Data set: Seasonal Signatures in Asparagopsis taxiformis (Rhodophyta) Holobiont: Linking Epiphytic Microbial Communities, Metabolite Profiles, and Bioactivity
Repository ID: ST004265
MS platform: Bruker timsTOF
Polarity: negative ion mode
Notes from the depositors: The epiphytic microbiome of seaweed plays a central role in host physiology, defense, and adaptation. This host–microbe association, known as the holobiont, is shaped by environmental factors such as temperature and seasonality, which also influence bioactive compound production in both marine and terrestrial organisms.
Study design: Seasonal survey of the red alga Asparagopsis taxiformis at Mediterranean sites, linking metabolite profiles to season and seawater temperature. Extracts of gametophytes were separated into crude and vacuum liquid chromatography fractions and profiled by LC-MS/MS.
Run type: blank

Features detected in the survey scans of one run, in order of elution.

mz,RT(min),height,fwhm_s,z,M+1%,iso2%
143.9154,13.88,1.4e3,19,-,-,-
300.8107,13.89,1.6e3,7,-,-,-
216.8540,13.89,1.4e3,24,-,-,-
220.9141,13.89,1.4e3,26,-,-,-
288.8876,13.91,1.5e3,8,-,-,-
248.8958,13.95,1.2e3,12,-,-,-
288.8884,14.05,1.3e3,7,-,-,-
359.2624,14.14,1.6e3,8,-,-,-
119.9470,14.23,1.6e3,24,-,-,-
357.2465,14.23,1.4e3,20,-,-,-
256.8468,14.23,1.3e3,23,-,-,-
469.2377,14.24,1.7e3,49,-,-,-
405.1555,14.24,1.3e3,8,-,-,-
391.3100,14.30,1.4e3,21,-,-,-
236.1052,14.31,1.4e3,7,-,-,-
489.2684,14.33,1.6e3,36,-,-,-
130.9443,14.38,1.6e3,33,-,-,-
345.2832,14.38,1.3e3,22,-,-,-
520.3925,14.40,1.6e3,24,-,-,-
643.5749,14.40,1.5e3,23,-,-,-
617.4813,14.40,1.5e3,23,-,-,-
299.0445,14.43,1.6e3,41,-,-,-
447.2373,14.43,1.6e3,25,-,-,-
487.2049,14.43,1.3e3,17,-,-,-
327.1795,14.45,1.6e3,34,-,-,-
135.8949,14.45,1.5e3,27,-,-,-
331.2865,14.45,1.4e3,15,-,-,-
527.2002,14.45,1.2e3,5,-,-,-
365.2185,14.47,1.6e3,19,-,-,-
588.3409,14.47,1.4e3,4,-,-,-
441.2628,14.49,1.4e3,14,-,-,-
468.2324,14.49,1.1e3,12,-,-,-
150.8865,14.50,1.2e3,13,-,-,-
535.4070,14.52,1.3e3,17,-,-,-
297.0364,14.52,1.2e3,12,-,-,-
653.4582,14.52,1.1e3,16,-,-,-
405.2871,14.54,1.3e3,11,-,-,-
589.3372,14.57,1.3e3,20,-,-,-
152.8839,14.57,1.3e3,12,-,-,-
221.1536,14.59,1.3e3,8,-,-,-
523.2172,14.59,1.2e3,11,-,-,-
369.3013,14.61,1.4e3,4,-,-,-
471.2239,14.61,1.3e3,10,-,-,-
116.9624,14.66,1.4e3,8,-,-,-
527.2037,14.68,1.6e3,13,-,-,-
178.9450,14.72,1.6e3,17,-,-,-
119.9471,14.79,1.5e3,19,-,-,-
477.1802,14.89,1.4e3,5,-,-,-
